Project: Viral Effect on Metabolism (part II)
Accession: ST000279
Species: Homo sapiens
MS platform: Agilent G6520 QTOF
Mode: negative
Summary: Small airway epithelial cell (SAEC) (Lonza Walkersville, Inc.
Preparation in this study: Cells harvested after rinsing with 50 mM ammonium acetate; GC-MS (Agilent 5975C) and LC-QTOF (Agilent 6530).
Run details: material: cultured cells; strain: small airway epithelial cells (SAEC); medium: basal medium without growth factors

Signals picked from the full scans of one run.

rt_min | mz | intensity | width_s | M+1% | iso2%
9.83 | 295.050 | 2.8e5 | 72 | 10 | 37
9.83 | 613.088 | 3.2e4 | 69 | 22 | 75
9.83 | 116.972 | 8.2e3 | 56 | - | -
9.83 | 991.084 | 6.7e3 | 59 | 32 | 63
9.84 | 933.125 | 9.0e3 | 62 | - | -
9.84 | 617.083 | 6.3e3 | 67 | 26 | -
9.84 | 672.049 | 3.8e3 | 62 | - | -
9.86 | 731.002 | 1.2e4 | 51 | - | -
9.86 | 556.132 | 1.1e4 | 78 | - | -
9.89 | 557.127 | 2.3e4 | 79 | - | -
9.89 | 788.961 | 7.2e3 | 50 | - | -
9.91 | 555.129 | 5.1e4 | 79 | - | -
9.91 | 873.169 | 1.3e4 | 70 | - | -
9.91 | 1049.042 | 4.4e3 | 54 | 42 | 82
9.91 | 411.202 | 4.3e3 | 49 | 26 | -
9.93 | 298.049 | 1.1e4 | 72 | - | -
9.93 | 816.213 | 8.6e3 | 78 | - | -
9.93 | 931.127 | 8.1e3 | 62 | 33 | -
9.93 | 1193.207 | 4.1e3 | 66 | - | -
9.94 | 875.166 | 1.2e4 | 70 | 32 | 31
9.96 | 173.104 | 1.9e4 | 50 | 10 | -
9.96 | 817.208 | 1.4e4 | 78 | 33 | -
9.98 | 374.989 | 7.1e3 | 61 | 14 | 73
9.98 | 874.172 | 4.6e3 | 70 | - | -
9.99 | 187.042 | 3.9e4 | 36 | 8 | -
9.99 | 377.050 | 8.6e3 | 51 | 16 | 36
9.99 | 146.983 | 7.2e3 | 37 | - | -
10.01 | 815.210 | 2.6e4 | 79 | - | -
10.01 | 186.044 | 8.7e3 | 60 | - | -
10.01 | 1133.250 | 5.6e3 | 70 | 43 | 97
10.01 | 407.062 | 4.2e3 | 21 | - | -
10.03 | 319.028 | 7.8e3 | 68 | 14 | -
10.04 | 1075.292 | 8.4e3 | 80 | 47 | 65
10.06 | 982.994 | 4.6e4 | 4 | 21 | -
10.06 | 317.031 | 2.0e4 | 71 | - | -
10.06 | 1040.040 | 1.1e4 | 4 | - | -
10.06 | 1176.234 | 9.7e3 | 4 | 39 | -
10.06 | 996.011 | 9.1e3 | 4 | - | -
10.06 | 635.069 | 4.7e3 | 15 | 25 | -
10.06 | 957.970 | 4.6e3 | 115 | - | -
10.06 | 399.034 | 3.9e3 | 21 | - | -
10.08 | 171.027 | 1.3e4 | 18 | - | -
10.08 | 201.036 | 4.3e3 | 15 | - | -
10.09 | 577.111 | 1.0e4 | 16 | 23 | -
10.09 | 661.097 | 5.2e3 | 10 | - | -
10.09 | 837.191 | 5.1e3 | 17 | 44 | -
10.11 | 349.104 | 2.9e4 | 13 | 14 | 7
10.11 | 371.085 | 8.4e3 | 13 | 16 | -
10.11 | 357.026 | 5.6e3 | 11 | - | -
10.11 | 431.106 | 4.7e3 | 16 | - | -
10.11 | 89.025 | 4.6e3 | 23 | - | -
10.14 | 131.081 | 4.9e3 | 63 | - | -
10.14 | 609.184 | 4.8e3 | 13 | 27 | -
10.21 | 433.183 | 6.9e3 | 34 | 20 | -
10.23 | 649.301 | 4.5e3 | 48 | - | -
10.28 | 255.107 | 3.8e3 | 52 | - | -
10.29 | 565.102 | 4.1e3 | 38 | 26 | -
10.33 | 401.096 | 4.1e4 | 39 | 19 | 8
10.33 | 342.078 | 6.0e3 | 40 | - | -
10.34 | 136.007 | 6.7e3 | 41 | - | -
10.34 | 683.156 | 6.6e3 | 33 | - | -
10.36 | 579.173 | 2.3e4 | 32 | - | -
10.36 | 320.097 | 2.2e4 | 39 | - | -
10.36 | 483.099 | 1.3e4 | 39 | 22 | -
10.36 | 505.080 | 7.1e3 | 40 | - | -
10.38 | 1018.335 | 1.4e4 | 39 | - | -
10.38 | 839.249 | 4.9e3 | 25 | - | -
10.38 | 767.143 | 4.2e3 | 33 | 35 | -
10.39 | 341.076 | 4.4e4 | 40 | - | -
10.39 | 1039.314 | 9.9e3 | 29 | 48 | 34
10.39 | 235.076 | 8.4e3 | 43 | - | -
10.39 | 861.235 | 4.7e3 | 29 | 40 | -
10.39 | 478.187 | 4.2e3 | 42 | - | -
10.41 | 319.094 | 1.7e5 | 39 | - | -
10.41 | 240.092 | 1.6e4 | 40 | - | -
10.41 | 759.251 | 1.3e4 | 55 | 33 | 12
10.41 | 603.137 | 1.2e4 | 35 | 26 | -
10.41 | 321.092 | 1.0e4 | 40 | - | -
10.41 | 1123.297 | 7.2e3 | 29 | 45 | 34
10.43 | 423.078 | 1.7e4 | 40 | - | -
10.43 | 580.176 | 5.6e3 | 32 | - | -
10.44 | 237.091 | 3.2e6 | 46 | 10 | 5
10.44 | 497.171 | 4.4e5 | 109 | 19 | 12
10.44 | 1017.333 | 3.2e4 | 38 | - | -
10.44 | 779.234 | 2.4e4 | 31 | - | -
10.44 | 601.155 | 1.4e4 | 33 | 29 | -
10.44 | 863.217 | 1.3e4 | 32 | 35 | 25
10.44 | 661.173 | 9.0e3 | 32 | 28 | -
10.44 | 885.198 | 8.8e3 | 33 | - | -
10.44 | 685.139 | 8.2e3 | 35 | - | -
10.44 | 1145.278 | 5.1e3 | 31 | - | -
10.44 | 995.351 | 4.9e3 | 35 | 38 | 31
10.46 | 757.252 | 6.5e4 | 61 | 30 | -
10.46 | 519.153 | 5.8e4 | 34 | 22 | 14
10.46 | 1019.332 | 9.8e3 | 38 | - | -
10.48 | 259.073 | 1.6e5 | 41 | 11 | -
10.49 | 780.235 | 7.7e3 | 30 | 68 | 22
10.51 | 388.115 | 2.0e4 | 42 | 19 | -
10.53 | 541.135 | 1.8e4 | 36 | 23 | 15
10.54 | 907.180 | 5.8e3 | 33 | - | -
